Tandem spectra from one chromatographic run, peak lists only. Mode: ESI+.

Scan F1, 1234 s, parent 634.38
mz,intensity
133.086,100
149.060,19
151.112,15
155.085,15
167.070,23
169.101,66
173.060,73
175.075,33
177.112,27
179.107,17
187.112,23
195.080,17
197.117,18
211.148,75
239.127,17
241.143,15
255.138,14
285.111,21

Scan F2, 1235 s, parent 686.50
mz,intensity
167.070,22
169.101,17
173.060,55
175.076,26
179.107,18
197.117,16
227.200,38
239.127,19
430.352,19
448.363,32
474.379,16
492.389,36
536.416,25
580.442,22
624.468,25
668.494,66
669.497,26
686.504,100

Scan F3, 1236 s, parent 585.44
mz,intensity
133.086,16
149.060,3
167.071,4
169.101,3
171.138,8
173.060,12
175.075,6
177.112,4
179.106,3
187.112,3
197.096,3
197.117,3
199.169,18
217.086,3
227.200,100
228.204,18
239.127,3
285.112,3

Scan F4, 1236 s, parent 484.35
mz,intensity
101.060,2
105.034,17
113.060,37
114.063,2
117.091,4
121.101,2
133.086,44
134.089,3
171.138,5
173.059,6
175.075,7
177.112,8
227.200,100
228.204,22
239.127,2
316.283,4
360.310,3
425.827,2

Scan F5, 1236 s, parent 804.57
mz,intensity
167.071,13
169.101,10
173.060,31
175.076,18
177.112,11
179.107,9
195.081,8
197.097,6
197.117,8
211.148,6
217.086,6
219.101,7
227.201,100
228.204,16
239.128,14
241.142,10
285.111,8
802.589,8

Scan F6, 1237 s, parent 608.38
mz,intensity
133.086,100
167.070,29
169.026,23
169.101,29
173.060,85
175.075,45
177.112,25
179.107,20
195.081,21
197.096,22
197.117,25
215.107,19
239.128,27
241.144,19
285.010,24
285.112,43
299.061,18
355.070,30

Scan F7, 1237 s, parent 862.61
mz,intensity
179.107,15
239.128,18
241.142,18
430.352,19
474.379,17
536.416,26
580.442,40
581.445,16
624.468,52
625.471,23
668.494,60
669.498,25
712.520,50
713.524,21
756.547,28
844.599,28
845.603,15
862.610,100

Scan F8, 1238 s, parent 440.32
mz,intensity
95.086,4
105.034,12
113.060,30
117.091,5
133.086,77
134.089,5
141.164,4
149.023,5
171.138,6
173.060,6
177.112,14
185.190,4
227.200,100
228.204,22
275.107,4
283.176,5
316.285,6
360.311,6

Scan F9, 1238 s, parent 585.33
mz,intensity
133.086,13
147.102,2
149.060,2
167.070,3
169.101,2
171.138,6
173.060,9
175.076,5
177.112,3
187.112,3
197.117,2
199.169,14
217.086,2
227.200,100
228.204,19
239.128,2
285.111,2

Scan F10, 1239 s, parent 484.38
mz,intensity
101.060,3
105.034,18
105.070,3
113.060,42
114.064,3
117.091,4
133.086,59
134.089,5
169.966,3
171.138,8
173.059,8
175.076,7
177.112,11
227.200,100
228.204,20
247.005,3
316.284,3
360.311,3

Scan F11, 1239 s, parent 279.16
mz,intensity
90.948,4
105.034,5
113.060,2
118.943,17
136.953,17
149.023,72
150.027,7
158.974,7
158.994,3
160.989,54
161.992,3
176.984,11
177.005,5
179.000,100
180.002,6
197.011,2
219.048,3
230.868,3

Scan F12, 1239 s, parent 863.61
mz,intensity
219.101,27
239.127,37
241.142,29
430.353,32
474.379,29
536.416,42
580.442,68
581.445,27
624.468,90
625.472,40
668.494,100
669.497,41
712.521,81
713.524,40
756.547,46
844.600,47
845.603,29
863.613,93

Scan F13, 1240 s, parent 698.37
mz,intensity
151.112,6
167.070,9
169.101,8
173.060,23
175.076,11
177.112,7
179.107,6
195.081,6
197.096,9
197.117,7
215.107,5
225.091,6
227.200,100
228.204,10
239.128,7
241.144,7
285.111,6
287.127,7

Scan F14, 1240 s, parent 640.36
mz,intensity
133.086,63
151.112,19
167.071,23
169.101,19
173.060,64
175.076,32
177.112,18
179.107,21
197.117,25
227.201,100
239.128,23
241.143,18
285.112,27
404.337,15
448.363,26
492.390,17
580.442,16
624.468,55

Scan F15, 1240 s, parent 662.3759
mz,intensity
105.034,31
113.060,100
114.063,7
121.065,5
133.086,22
149.060,4
151.075,3
151.112,5
167.070,5
169.101,4
173.060,15
175.075,8
177.112,4
179.107,5
195.080,3
197.117,5
239.128,4
241.143,4

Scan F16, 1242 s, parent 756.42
mz,intensity
167.070,32
169.101,34
173.060,100
175.076,43
177.112,27
179.107,24
185.096,16
195.081,18
197.096,17
197.117,27
211.148,35
217.086,20
219.101,17
239.128,29
241.143,29
255.138,30
285.112,19
740.553,21

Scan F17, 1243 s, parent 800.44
mz,intensity
167.071,29
169.101,29
173.060,100
175.076,38
177.112,26
179.107,19
195.081,17
197.096,15
197.117,19
211.148,24
217.086,17
219.101,17
239.128,26
241.143,22
255.138,24
285.112,18
301.146,15
784.578,19

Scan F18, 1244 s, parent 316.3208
mz,intensity
57.071,19
69.071,9
70.066,6
71.086,15
81.071,9
83.086,9
85.102,10
88.076,22
95.086,12
97.102,6
106.087,49
109.102,8
121.101,5
123.117,5
173.060,13
211.148,5
298.310,5
316.321,100

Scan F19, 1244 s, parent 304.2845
mz,intensity
56.050,10
57.071,25
58.066,11
69.071,22
71.086,24
74.061,20
85.102,10
96.081,13
101.060,11
111.044,37
111.117,36
113.060,100
122.081,35
129.055,15
129.091,14
157.086,44
256.263,28
304.284,36

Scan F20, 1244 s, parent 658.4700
mz,intensity
149.060,3
167.071,7
169.101,6
173.060,18
175.075,9
177.112,6
179.107,4
185.096,4
195.081,4
197.096,4
197.117,5
227.200,100
228.204,43
229.206,5
239.128,5
241.144,4
285.111,4
658.474,4

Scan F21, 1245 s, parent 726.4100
mz,intensity
167.071,37
169.101,30
173.060,100
175.076,46
177.112,28
179.107,25
185.096,26
195.081,22
197.097,23
197.117,25
213.091,23
239.128,38
241.141,24
269.154,86
285.112,23
287.164,21
315.159,46
359.186,40

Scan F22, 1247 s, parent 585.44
mz,intensity
133.086,9
167.070,3
171.138,6
173.060,6
175.076,3
177.112,2
199.169,12
227.200,100
228.204,17

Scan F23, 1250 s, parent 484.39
mz,intensity
105.034,11
105.070,4
113.060,27
117.091,3
133.086,47
134.089,3
141.164,2
171.138,6
173.059,5
175.075,4
177.112,9
184.073,3
227.201,100
228.204,21
229.209,2
316.284,4
360.311,3
404.337,3

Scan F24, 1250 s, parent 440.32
mz,intensity
95.086,4
105.034,9
113.060,27
117.091,6
121.065,4
133.086,83
134.089,6
141.164,4
171.138,6
173.060,5
177.112,18
227.200,100
228.204,21
275.106,6
316.284,8
329.189,5
360.311,6
404.337,4

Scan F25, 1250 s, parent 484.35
mz,intensity
105.034,12
105.070,3
113.060,27
117.091,3
133.086,43
134.089,3
169.966,3
171.138,5
173.060,7
175.075,5
177.112,10
227.200,100
228.204,20
247.005,3
316.284,4
360.311,3
404.338,3
430.353,2

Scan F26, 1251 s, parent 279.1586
mz,intensity
57.071,17
72.938,4
90.948,7
105.034,9
118.943,47
130.979,4
136.953,40
148.990,3
149.023,82
150.027,8
158.974,8
160.989,46
171.138,9
176.985,12
177.005,5
179.000,100
180.002,6
230.868,4

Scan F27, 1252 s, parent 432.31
mz,intensity
91.055,3
98.985,3
107.086,8
111.044,3
113.060,3
119.086,100
120.089,11
129.055,5
133.086,6
135.080,43
136.084,5
147.065,4

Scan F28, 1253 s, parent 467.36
mz,intensity
97.102,2
101.060,4
103.076,2
105.034,11
109.102,4
113.060,18
121.101,2
123.117,2
133.086,15
149.023,4
173.060,5
175.075,4
177.112,3
184.073,3
227.200,100
228.204,20
229.207,2
448.363,3

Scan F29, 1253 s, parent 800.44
mz,intensity
167.070,13
169.101,14
173.060,100
174.063,12
175.076,15
177.112,10
179.107,8
197.096,8
197.117,8
211.148,13
215.107,13
217.086,7
239.128,11
241.143,9
255.138,16
273.149,12
301.144,24
345.170,12

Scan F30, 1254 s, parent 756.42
mz,intensity
167.070,30
169.101,31
173.060,100
175.076,41
177.112,26
179.107,20
195.081,17
197.096,16
197.117,21
211.148,26
213.091,16
217.086,17
219.101,17
239.128,26
241.143,22
255.138,26
285.112,18
740.552,22

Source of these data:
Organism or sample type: Theonella swinhoei
Mass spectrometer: Q Exactive
Preparation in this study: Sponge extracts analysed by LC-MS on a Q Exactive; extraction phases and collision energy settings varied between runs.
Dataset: Theonella swinhoei (white chemotype)
MassIVE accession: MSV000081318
